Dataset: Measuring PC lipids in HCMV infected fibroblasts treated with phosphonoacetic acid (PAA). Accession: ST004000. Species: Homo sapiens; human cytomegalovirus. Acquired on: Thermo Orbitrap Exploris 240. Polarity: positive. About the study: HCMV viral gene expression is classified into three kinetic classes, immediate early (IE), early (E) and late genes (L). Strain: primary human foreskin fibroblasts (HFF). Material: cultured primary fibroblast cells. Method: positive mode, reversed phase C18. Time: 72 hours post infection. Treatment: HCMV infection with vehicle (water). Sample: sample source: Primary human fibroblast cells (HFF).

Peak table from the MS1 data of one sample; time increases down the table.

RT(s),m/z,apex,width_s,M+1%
499,720.6500,1.4e5,5,-
499,611.1845,1.2e5,6,-
499,918.5420,1.1e5,22,-
500,872.6392,4.8e5,19,52
500,636.5560,3.5e5,8,44
500,786.6819,3.4e5,4,-
500,632.5972,3.3e5,4,44
500,797.5871,2.9e5,5,-
500,823.1616,1.9e5,7,-
500,895.6248,1.8e5,8,-
500,678.6032,1.8e5,8,-
500,904.1576,1.7e5,7,125
500,692.6182,1.5e5,6,-
500,258.1799,1.1e5,53,-
500,612.1826,8.7e4,7,-
501,858.6794,5.3e5,5,43
501,836.6976,4.4e5,4,62
501,1000.7658,4.2e5,5,83
501,862.6289,3.1e5,12,60
501,786.6344,2.6e5,13,-
501,216.1958,1.9e5,27,-
502,594.5819,8.4e5,5,43
502,828.6472,7.5e5,12,52
502,576.5712,5.6e5,6,42
502,614.5350,5.3e5,6,42
502,836.1685,4.2e5,7,-
502,1022.7473,4.0e5,5,65
502,656.5828,2.8e5,7,-
502,695.7016,2.7e5,5,56
502,693.5641,2.3e5,4,-
502,698.6292,2.2e5,5,56
502,688.6081,2.1e5,4,-
502,1039.6296,1.9e5,7,-
502,933.6346,1.9e5,8,-
502,670.5974,1.9e5,6,-
502,772.7018,1.7e5,5,-
502,1243.5908,1.6e5,12,-
502,812.6704,1.5e5,12,-
502,592.4570,1.4e5,27,-
502,283.2631,1.3e5,27,-
502,493.4241,1.3e5,10,-
502,482.4050,1.1e5,47,-
502,704.5785,9.1e4,13,-
503,806.6058,7.0e5,10,63
503,830.7074,4.3e5,5,60
503,852.6893,3.0e5,5,-
503,838.6771,2.4e5,11,-
503,684.6138,2.0e5,6,-
503,228.2321,1.7e5,25,-
503,642.5650,1.1e5,5,-
504,899.8026,4.0e5,4,49
504,871.7707,2.8e5,4,54
504,920.6433,2.7e5,12,-
504,780.6709,2.6e5,4,-
504,885.7865,2.5e5,4,-
504,828.5863,1.8e5,9,-
504,857.7553,1.8e5,5,78
504,820.5213,1.5e5,18,-
504,532.3396,1.1e5,5,-
505,313.2737,5.6e5,5,-
505,822.5991,5.0e5,8,56
505,1107.6157,2.7e5,15,64
505,893.6249,2.1e5,12,-
505,844.5790,1.6e5,5,-
505,526.4307,1.3e5,10,-
505,624.5557,1.3e5,4,-
505,692.5225,1.3e5,20,-
505,801.5689,8.5e4,9,-
506,721.7183,8.1e5,8,49
506,642.5794,4.7e5,8,44
506,707.7017,3.7e5,9,65
506,658.5539,1.1e5,5,-
506,439.4619,9.2e4,18,-
506,274.2740,8.9e4,17,-
507,642.6029,9.2e5,6,43
507,656.6186,8.0e5,7,35
507,824.6977,6.9e5,5,43
507,825.6553,6.0e5,25,-
507,846.6789,5.8e5,5,50
507,607.4700,4.7e5,5,36
507,981.7727,3.2e5,5,70
507,693.6865,2.7e5,9,52
507,664.6353,1.5e5,6,-
507,719.5784,1.2e5,7,-
507,431.2377,1.0e5,27,-
507,244.2271,7.3e4,4,-
508,551.5506,5.5e5,4,-
508,811.6665,3.0e5,14,-
508,679.6702,3.0e5,6,36
508,654.6775,1.5e5,8,-
508,925.8186,1.5e5,4,65
508,835.2388,9.2e4,8,-
508,294.9388,8.3e4,11,-
509,610.6244,2.8e5,6,-
509,394.3466,9.6e4,14,-
509,491.3919,8.1e4,7,-
509,832.6210,7.4e4,5,-
509,213.2041,7.0e4,6,-
510,861.6815,2.4e5,12,50
510,723.7250,1.4e5,6,-
510,726.5024,1.3e5,19,-
510,546.4151,1.2e5,27,-
510,849.6544,1.2e5,14,-
510,762.6344,1.2e5,13,-
511,804.5870,7.9e5,7,53
511,826.5693,3.0e5,9,52
511,778.5532,2.1e5,8,-
511,425.4462,9.4e4,9,-
511,855.6667,8.9e4,6,-
512,682.6343,9.0e5,6,55
512,633.4853,7.5e5,6,35
512,339.2894,3.6e5,5,-
512,1007.7879,3.0e5,5,77
512,1164.8337,2.8e5,5,66
512,639.5670,2.3e5,4,-
512,595.5293,1.4e5,6,-
512,720.6502,1.2e5,7,-
512,732.5859,1.1e5,8,-
512,962.5436,9.9e4,6,-
512,506.4200,8.6e4,10,-
512,586.5042,7.5e4,6,-
513,577.5188,8.1e5,6,49
513,1186.8148,2.8e5,5,80
513,423.3259,1.3e5,33,-
513,916.6787,7.4e4,6,-
514,690.6506,6.6e5,4,38
514,808.6212,5.7e5,8,41
514,684.5693,5.5e5,4,45
514,850.6326,3.6e5,4,-
514,1058.8721,3.3e5,4,64
514,813.5446,1.5e5,7,-
514,660.6141,1.2e5,23,-
514,489.3132,9.5e4,10,-
515,823.6667,3.1e5,9,-
515,830.6024,1.4e5,15,-
515,959.6419,1.1e5,4,-
515,567.5728,9.2e4,9,-
516,848.6154,1.2e5,16,-
516,734.6044,1.1e5,9,-
517,780.5890,6.5e5,7,52
517,826.6315,4.2e5,12,77
517,666.6390,3.3e5,7,-
517,622.6130,3.2e5,5,41
517,802.5713,2.1e5,8,-
517,618.5455,2.1e5,8,-
517,590.5869,1.8e5,4,-
517,849.6837,1.7e5,10,-
517,819.6576,1.2e5,11,-
517,892.6394,1.1e5,5,-
518,970.6534,9.0e5,5,-
518,694.6344,8.0e5,6,39
518,643.5272,7.9e5,8,39
518,632.6337,6.5e5,5,57
518,708.6498,6.2e5,6,47
518,856.7348,5.5e5,5,51
518,1224.9552,4.6e5,6,94
518,650.6446,4.1e5,5,-
518,710.7137,3.7e5,4,-
518,696.6982,2.2e5,3,-
518,659.5012,2.0e5,7,56
518,610.5962,1.4e5,4,-
518,550.4101,1.4e5,17,-
518,702.6399,1.2e5,6,-
518,730.5382,1.1e5,11,-
518,779.5562,9.5e4,16,-
518,712.4872,9.0e4,10,-
518,306.2904,7.7e4,9,-
519,603.5345,4.0e5,6,35
519,854.6619,2.4e5,24,-
519,972.6561,2.2e5,4,-
519,919.6570,1.8e5,6,-
519,686.5719,1.5e5,9,-
519,906.2592,9.1e4,8,-
519,721.5564,9.0e4,12,-
520,735.7335,7.8e5,5,45
520,707.7016,2.9e5,5,47
520,693.6867,2.7e5,5,-
520,698.2547,2.7e5,12,71
520,490.3889,1.9e5,32,-
520,778.5905,1.6e5,34,-
520,562.4017,1.2e5,11,-
520,445.1197,7.4e4,13,-
520,560.4305,7.2e4,15,-
521,520.5087,8.1e5,5,37
521,939.8330,5.1e5,5,69
521,876.6682,4.7e5,6,52
521,897.7866,4.6e5,5,75
521,656.5958,4.5e5,5,46
521,721.7181,3.7e5,5,-
521,911.8019,3.4e5,6,58
521,820.7024,3.0e5,4,58
521,615.5795,1.5e5,4,-
521,803.5735,9.7e4,12,-
521,692.5229,9.2e4,13,-
521,701.4097,8.9e4,16,-
522,704.6185,5.9e5,6,44
522,667.5271,4.8e5,5,37
522,746.6659,4.8e5,6,77
522,925.8183,3.2e5,4,53
522,718.6340,3.2e5,6,-
